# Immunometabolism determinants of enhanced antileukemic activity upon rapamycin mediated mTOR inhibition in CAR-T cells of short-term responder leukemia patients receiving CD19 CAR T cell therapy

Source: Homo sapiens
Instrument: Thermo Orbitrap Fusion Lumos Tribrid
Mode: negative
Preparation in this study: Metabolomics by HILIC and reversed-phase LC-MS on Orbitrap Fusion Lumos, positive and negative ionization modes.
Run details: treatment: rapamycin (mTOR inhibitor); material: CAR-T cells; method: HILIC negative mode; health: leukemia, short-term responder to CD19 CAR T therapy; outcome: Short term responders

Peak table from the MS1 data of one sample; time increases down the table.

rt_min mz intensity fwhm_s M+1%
11.08 213.0170 8.1e4 17 -
11.08 118.9696 6.9e4 35 -
11.08 362.9819 4.3e4 15 -
11.08 114.9202 4.4e4 5 -
11.09 387.0262 4.8e5 18 11
11.09 469.0293 2.0e5 16 14
11.09 291.0075 1.5e5 25 9
11.09 373.0106 1.0e5 18 -
11.09 551.0329 8.4e4 11 -
11.09 209.0043 6.7e4 27 -
11.09 455.0139 5.1e4 16 -
11.10 98.9720 3.5e5 3 -
11.10 141.0104 1.4e5 8 -
11.11 141.0196 2.1e5 8 -
11.11 117.0194 1.8e5 6 -
11.11 99.0088 4.4e4 37 -
11.12 143.9914 1.7e5 22 -
11.14 157.9707 6.1e4 23 -
11.14 197.9632 5.0e4 29 -
11.14 288.0635 4.4e4 4 -
11.15 206.0604 2.0e5 4 -
11.16 522.9524 5.5e4 22 -
11.16 141.0116 1.4e5 21 -
11.16 141.0106 1.3e5 21 -
11.16 440.9492 1.1e5 34 18
11.17 96.9763 3.9e5 12 -
11.17 116.9286 3.0e5 13 -
11.17 94.9807 2.2e5 4 -
11.17 72.9931 1.7e5 5 -
11.18 114.9206 4.2e4 6 -
11.19 121.0295 1.5e5 11 -
11.19 141.0233 1.4e5 12 -
11.20 122.9758 3.5e5 4 -
11.20 157.0142 4.1e4 7 -
11.21 200.9863 8.5e4 10 -
11.24 122.9758 3.2e5 20 -
11.25 123.9021 1.5e5 71 -
11.26 500.9161 4.8e4 37 -
11.26 114.9204 4.2e4 7 -
11.26 358.9462 1.7e5 44 -
11.26 440.8949 4.2e4 37 -
11.27 220.0761 1.9e5 4 -
11.27 251.0706 7.3e4 40 -
11.28 170.0435 6.0e4 6 -
11.29 418.9675 6.6e4 44 -
11.31 130.0510 1.2e5 12 -
11.32 212.0540 6.1e4 10 -
11.34 212.0652 3.3e5 4 6
11.34 88.0404 3.2e5 4 4
11.34 130.0622 1.2e5 4 -
11.34 294.0684 8.7e4 4 -
11.34 376.0715 5.2e4 4 -
11.36 300.1219 6.0e4 4 -
11.36 226.0850 4.4e4 4 -
11.38 94.9807 2.2e5 12 -
11.38 141.8947 5.7e4 2 -
11.39 116.9286 3.5e5 13 -
11.43 167.0496 2.3e5 5 -
11.43 114.9205 4.2e4 3 -
11.44 116.9286 3.4e5 6 -
11.44 278.0428 2.2e5 5 5
11.44 367.0305 1.5e5 4 12
11.44 141.0232 1.0e5 16 -
11.44 357.0716 9.4e4 4 -
11.44 251.0237 7.3e4 4 -
11.44 409.1201 4.6e4 3 -
11.45 439.0746 4.2e4 4 -
11.45 445.0079 4.2e4 4 -
11.49 94.9807 2.3e5 6 -
11.50 141.0116 9.7e4 5 -
11.51 236.9528 1.2e5 47 -
11.51 114.9205 4.6e4 9 -
11.52 396.9309 1.1e5 35 -
11.53 338.9640 7.2e4 35 -
11.53 381.0094 5.0e4 45 -
11.54 87.0088 2.2e5 12 -
11.54 121.0295 1.9e5 55 -
11.54 358.8919 6.2e4 44 -
11.55 165.0193 2.8e5 6 9
11.55 200.0541 8.4e4 10 -
11.56 336.9643 1.3e5 43 -
11.57 276.9429 1.4e5 44 -
11.57 336.9099 1.2e5 40 -
11.57 141.0227 9.4e4 16 -
11.57 418.9131 9.3e4 42 -
11.57 278.9976 7.1e4 44 -
11.57 414.8873 6.8e4 35 24
11.58 118.0510 2.4e5 11 -
11.58 213.0170 1.4e5 9 -
11.59 114.9205 4.6e4 5 -
11.60 94.9807 2.4e5 4 -
11.61 116.9286 4.0e5 7 -
11.61 231.0276 7.3e4 8 -
11.61 248.9734 7.0e4 84 -
11.61 76.9700 6.0e4 81 -
11.62 367.0615 5.4e5 4 13
11.62 172.5378 2.2e5 4 16
11.62 173.0340 1.9e5 4 16
11.62 141.0116 8.9e4 4 -
11.62 449.0647 7.4e4 4 -
11.62 327.0464 5.4e4 4 -
11.62 259.0188 4.6e4 4 -
11.63 282.9577 4.4e4 44 -
11.64 117.0194 4.9e5 21 -
11.64 116.9286 4.0e5 23 -
11.64 257.0155 4.8e4 49 -
11.65 74.0247 3.9e5 7 -
11.65 87.0088 2.3e5 7 -
11.66 156.0278 3.7e5 7 5
11.66 320.0341 6.9e4 5 -
11.66 171.0388 4.6e4 4 -
11.66 238.0309 4.5e4 6 -
11.66 99.0087 4.2e4 3 -
11.68 286.9120 4.1e5 15 -
11.68 250.9816 3.1e5 25 -
11.68 288.9088 1.8e5 16 -
11.68 252.9784 1.5e5 27 -
11.68 328.9591 1.1e5 24 -
11.68 268.9014 6.5e4 15 -
11.68 287.9116 5.6e4 14 -
11.68 330.9559 4.6e4 24 -
11.68 364.8894 4.6e4 14 -
11.68 92.9280 4.5e4 3 -
11.69 154.9656 7.5e4 6 -
11.69 145.0142 6.5e4 4 -
11.70 253.0864 2.9e5 4 8
11.70 114.9204 4.1e4 5 -
11.71 335.0897 5.3e4 4 -
11.72 150.0230 4.6e5 3 -
11.72 323.0355 1.7e5 4 -
11.72 301.0535 1.5e5 4 -
11.72 293.8911 8.2e4 28 -
11.72 315.9276 6.6e4 28 -
11.72 201.0993 4.9e4 4 -
11.74 141.0220 7.9e4 32 -
11.74 257.9607 6.7e4 42 -
11.75 311.9018 5.9e4 23 -
11.75 394.9052 4.2e4 35 -
11.76 254.9610 3.8e5 44 -
11.76 314.9281 3.4e5 35 -
11.76 94.9806 2.6e5 11 -
11.76 374.8947 1.3e5 26 22
11.76 316.9260 5.5e4 35 -
11.76 178.9838 4.8e4 49 -
11.76 396.8765 4.7e4 29 -
11.77 292.8915 4.0e5 27 -
11.77 310.9022 3.2e5 24 -
11.77 334.9386 1.5e5 35 22
11.77 295.0048 8.1e4 22 -
11.77 312.8988 6.4e4 22 -
11.77 294.8883 5.8e4 22 -
11.77 434.8615 5.7e4 7 27
11.77 260.9754 5.4e4 21 -
11.77 474.8541 4.1e4 21 -
11.78 370.8688 1.4e5 29 -
11.78 280.9972 5.6e4 35 -
11.78 254.9067 5.4e4 39 -
11.80 197.9938 6.2e4 81 -
11.81 128.0353 2.7e5 2 -
11.81 87.0088 2.3e5 8 -
11.82 163.0249 8.0e4 17 -
11.82 141.0119 4.8e4 4 -
11.82 138.9849 4.1e4 4 -
11.82 398.1197 3.8e5 5 15
11.82 480.1230 8.9e4 5 -
11.82 140.9865 4.2e4 70 -
11.82 292.0722 4.2e4 6 -
11.83 302.1010 7.6e4 5 -
11.83 573.2201 6.0e4 3 -
11.84 128.0353 4.1e5 3 6
11.84 94.9807 2.3e5 5 -
11.84 354.0725 8.2e4 5 -
11.84 484.1680 8.1e4 4 -
11.84 114.0276 6.5e4 5 -
11.84 101.0721 6.2e4 7 -
11.84 135.0299 4.3e4 36 -
11.85 146.0589 1.2e5 7 -
11.85 361.0742 9.8e4 5 -
11.85 218.0670 7.3e4 4 -
11.86 230.0395 1.3e5 6 -
11.86 378.9939 7.7e4 6 21
11.86 303.0511 7.0e4 8 -
11.86 164.0387 6.3e4 10 -
11.87 309.0681 2.0e5 9 11
11.87 161.0092 1.7e5 9 -
11.87 397.0044 1.6e5 6 20
11.87 162.0155 1.3e5 8 -
11.87 395.1160 1.3e5 5 13
11.87 265.0207 1.2e5 8 -
11.87 203.0206 9.2e4 7 -
11.87 167.0438 5.4e4 8 -
11.88 391.0713 6.8e4 9 -
11.88 481.1642 5.7e4 5 -
11.88 74.0358 5.1e4 8 -
11.88 400.9760 4.1e4 9 -
11.89 145.0692 9.0e4 7 -
11.89 355.9782 6.2e4 17 -
11.90 98.9720 4.6e5 5 -
11.90 272.0864 3.5e5 4 8
11.90 278.0005 3.2e5 11 -
11.90 141.0224 6.2e4 18 -
11.90 279.9969 4.6e4 11 -
11.91 87.0088 3.4e5 5 -
11.92 325.1254 4.9e5 3 10
11.92 74.0247 3.7e5 5 -
11.92 72.9931 2.5e5 69 -
11.92 159.0299 5.2e4 9 -
11.92 268.0416 4.8e4 5 -
11.92 93.0094 4.5e4 6 -
11.93 87.0088 4.8e5 12 4
11.93 242.0518 2.7e5 4 7
11.93 186.0384 2.5e5 6 -
11.93 222.0619 1.8e5 4 -
11.93 225.0616 1.8e5 4 -
11.93 125.0244 1.1e5 4 -
11.93 269.0879 5.5e4 4 -
11.93 277.0330 4.6e4 4 -
11.93 293.0491 4.5e4 4 -
11.93 255.0723 4.2e4 4 -
11.94 174.0408 4.0e5 4 5
11.94 101.0244 2.5e5 43 -
11.94 359.1197 1.2e5 3 -
11.94 99.0088 1.2e5 7 -
11.94 276.9427 1.0e5 27 -
11.94 336.9642 9.4e4 28 29
11.94 221.0123 9.0e4 4 -
11.94 195.0510 8.9e4 33 -
11.94 396.9310 8.7e4 27 -
11.94 358.9460 7.0e4 28 23
11.94 231.0600 6.3e4 5 -
11.94 278.9980 5.3e4 30 -
11.95 141.0232 6.3e4 25 -
11.96 113.0356 3.1e5 2 -
11.96 209.0601 1.8e5 5 -
11.96 335.0897 9.6e4 4 -
11.96 152.9863 4.6e4 6 -
11.96 208.0523 4.6e4 4 -
11.98 311.1099 1.2e5 4 -
11.98 188.0565 4.3e4 4 -
11.99 258.0707 1.2e5 5 -
11.99 299.0974 7.4e4 5 -
12.00 113.0356 4.6e5 6 4
12.00 114.0197 2.3e5 11 -
12.00 213.0493 4.9e5 10 -
12.01 285.0817 2.8e5 8 9
12.01 280.1038 7.1e4 4 -
12.01 251.0051 6.6e4 10 -
12.01 307.0077 4.7e4 7 -
12.02 295.0524 8.7e4 10 -
12.02 328.9591 6.7e4 23 -
12.02 189.0048 4.3e4 10 -
12.03 368.0842 1.9e5 4 8
12.03 378.0550 8.5e4 4 -
12.03 382.9890 8.0e4 8 -
12.03 95.0251 7.6e4 12 -
12.03 182.0223 7.2e4 6 -
12.03 451.0871 6.5e4 3 -
12.03 140.0118 4.8e4 4 -
12.04 119.0170 5.0e5 29 -
12.04 296.0517 4.4e5 4 8
12.04 305.0115 3.0e5 9 11
12.04 388.0141 1.4e5 4 -
12.04 200.0329 7.7e4 6 -
12.04 334.0078 5.8e4 4 -
12.04 465.9916 5.2e4 4 -
12.04 308.0989 4.3e4 9 -
12.05 115.0401 2.0e5 12 -
12.08 174.0884 9.0e4 5 -
12.08 131.0825 6.8e4 5 -
12.08 213.0170 6.3e4 15 -
12.08 288.9467 4.8e4 31 -
12.08 167.9972 4.4e4 5 -
12.09 233.9242 3.0e5 24 -
12.09 147.0299 2.0e5 14 -
12.09 136.9912 5.1e4 89 -
12.11 156.9975 2.6e5 82 -
12.11 194.9059 1.1e5 70 -
12.11 146.9659 7.7e4 14 -
12.11 117.9287 5.5e4 74 -
12.11 506.1365 5.0e4 5 -
12.12 254.9610 3.0e5 28 -
12.12 484.1546 1.0e5 5 18
12.12 176.9495 1.0e5 31 -
12.12 198.9904 9.3e4 25 -
12.12 336.9100 7.8e4 28 -
12.12 315.9275 7.1e4 24 -
12.12 212.9273 6.2e4 24 -
12.12 288.9689 4.8e4 3 -
12.12 212.9647 4.0e4 26 -
12.13 115.0037 2.0e5 5 -
12.14 96.9763 4.6e5 69 -
12.14 258.9573 9.5e4 24 -
12.14 237.9495 8.8e4 24 -
12.14 338.9641 5.6e4 27 -
12.14 294.9421 5.0e4 22 -
12.15 292.8915 5.1e5 23 -
12.15 256.9610 5.0e5 24 -
12.15 374.8947 1.3e5 24 20
12.15 316.9261 4.8e4 25 -
12.16 370.8689 1.6e5 23 28
12.16 414.8874 5.6e4 27 -
12.17 154.9474 5.4e5 56 -
12.17 314.9281 2.7e5 27 -
12.17 236.9168 4.7e4 23 -
12.17 156.9439 4.2e4 30 -
12.18 174.9540 4.6e5 30 -
12.18 234.9211 3.4e5 24 -
12.18 87.0088 2.6e5 15 -
12.18 334.9386 1.4e5 23 25
12.18 293.8911 1.1e5 23 -
12.18 311.9018 8.8e4 23 -
12.18 257.9607 7.2e4 23 -
12.18 235.9204 4.6e4 23 -
12.18 381.0094 4.3e4 28 -
12.18 310.9022 4.2e5 23 -
12.18 292.9459 2.6e5 24 -
12.18 312.8988 8.1e4 22 -
12.19 232.9788 4.4e5 24 -
12.19 313.9311 1.3e5 24 -
12.19 316.9803 6.5e4 27 -
12.20 94.9806 2.6e5 19 -
12.20 141.0104 4.6e4 26 -
12.20 510.0621 4.0e4 8 -
12.21 210.9313 5.2e5 23 -
12.21 286.9119 4.6e5 22 -
12.21 101.0245 3.4e5 15 8
12.21 236.9713 2.3e5 40 -
12.21 288.9088 2.2e5 22 -
12.21 428.0590 2.1e5 8 17
12.21 136.8630 7.1e4 85 -
12.21 158.9932 6.1e4 27 -
12.21 368.0379 4.4e4 8 -
12.22 116.9286 4.6e5 14 -
12.22 173.9575 3.3e5 26 -
12.22 253.0095 2.9e5 8 -
12.22 235.9536 2.3e5 31 -
12.22 115.0401 2.1e5 29 -
12.22 325.1844 1.1e5 34 23
12.22 165.0406 8.4e4 35 -
12.22 263.9399 7.4e4 28 -
12.22 268.9014 6.9e4 22 -
12.22 155.9470 5.9e4 26 -
12.22 335.0126 5.8e4 9 -
12.22 328.9426 5.5e4 19 -
12.22 221.1547 5.4e4 92 -
12.22 356.9947 5.0e4 8 -
12.22 297.1531 4.9e4 32 -
12.22 211.9309 4.4e4 22 -
12.24 131.0350 2.4e5 36 -
12.24 127.0401 4.3e4 51 -
12.25 121.0296 2.0e5 45 -
12.25 156.0013 5.5e4 89 -
12.26 209.9342 1.2e5 22 -
12.26 274.9914 8.4e4 8 -
12.26 287.9116 7.7e4 22 -
12.26 294.8883 7.3e4 23 -
12.26 364.8894 6.2e4 22 -
12.26 233.9787 6.1e4 27 -
12.26 290.9657 5.2e4 10 -
12.26 339.2001 4.7e4 33 -
12.26 112.9886 4.3e4 8 -
12.27 293.1759 2.6e5 97 -
12.28 100.0040 7.0e4 244 -
12.29 273.8911 4.2e4 14 -
12.30 129.0558 1.7e5 131 -
12.30 134.8653 1.5e5 85 -
12.30 295.0048 1.0e5 19 -
12.30 290.9423 5.5e4 23 -
12.30 174.9621 5.0e4 24 -
12.30 132.0303 5.0e4 7 -
12.30 286.9508 4.7e4 48 -
12.30 239.9451 4.4e4 25 -
12.31 323.0287 3.8e5 8 11
12.31 75.0088 3.7e5 76 -
12.31 132.8679 2.0e5 85 -
12.31 143.0713 9.9e4 141 -
12.31 175.0360 5.9e4 3 -
12.31 210.9691 5.2e4 62 -
12.31 282.9577 4.5e4 19 -
12.31 345.0108 4.2e4 5 -
12.31 293.9457 4.2e4 23 -
12.32 299.0062 1.3e5 28 -
12.32 141.0235 5.4e4 7 -
12.32 246.9583 4.9e4 24 -
12.33 221.0714 1.5e5 4 -
12.33 265.0976 1.4e5 4 -
12.33 311.1688 1.1e5 31 -
12.33 193.0354 1.0e5 7 -
12.33 213.0017 7.4e4 20 -
12.33 268.9421 6.8e4 24 -
12.33 260.9753 6.5e4 28 -
12.33 214.9685 5.2e4 25 -
12.34 201.0255 1.3e5 59 -
12.34 146.0457 1.3e5 2 -
12.34 267.0722 7.9e4 5 -
12.34 306.9607 7.2e4 21 -
12.34 231.9785 5.2e4 18 -
12.35 206.0730 1.7e5 2 -
12.35 166.9837 8.0e4 29 -
12.36 116.9286 4.6e5 3 -
